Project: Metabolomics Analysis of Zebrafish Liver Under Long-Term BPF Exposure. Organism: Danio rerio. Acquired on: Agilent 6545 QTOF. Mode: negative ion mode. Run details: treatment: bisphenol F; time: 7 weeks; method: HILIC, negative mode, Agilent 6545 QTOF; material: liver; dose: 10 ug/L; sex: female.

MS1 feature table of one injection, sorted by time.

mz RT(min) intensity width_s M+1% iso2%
129.0 0.28 2.8e2 8 - -
246.0 0.31 3.7e2 10 - -
491.0 0.35 3.1e2 27 - -
95.0 0.38 3.0e2 21 - -
101.0 0.61 2.8e2 18 - -
232.9 0.68 3.2e2 12 - -
210.9 0.71 3.4e2 8 - -
136.0 0.76 3.8e2 18 - -
485.1 0.76 3.5e2 11 - -
343.1 0.80 3.6e2 11 - -
966.0 0.85 3.1e2 12 - -
497.3 0.94 3.8e2 4 - -
271.2 0.96 4.2e2 7 - -
386.2 0.96 3.7e2 4 - -
275.2 0.98 4.0e2 6 - -
459.3 0.98 3.1e2 4 - -
312.3 0.99 4.1e2 4 - -
205.2 1.04 3.8e2 6 - -
750.5 1.06 4.0e2 5 - -
336.3 1.06 2.9e2 6 - -
740.5 1.08 3.9e2 5 - -
778.5 1.08 3.5e2 8 - -
862.5 1.08 3.5e2 4 - -
784.5 1.08 3.4e2 4 - -
832.6 1.09 3.7e2 5 - -
966.0 1.13 2.8e2 17 - -
230.2 1.16 4.0e2 6 - -
155.1 1.19 3.7e2 5 - -
768.3 1.19 3.0e2 5 - -
381.2 1.21 3.7e2 7 - -
199.1 1.21 3.4e2 5 - -
85.0 1.21 2.8e2 10 - -
175.1 1.28 3.7e2 4 - -
174.0 1.29 3.7e2 12 - -
140.1 1.31 4.1e2 11 - -
147.0 1.31 3.7e2 6 - -
229.1 1.34 3.1e2 8 - -
499.2 1.38 2.9e2 7 - -
128.0 1.38 2.9e2 5 - -
343.1 1.39 4.2e2 6 - -
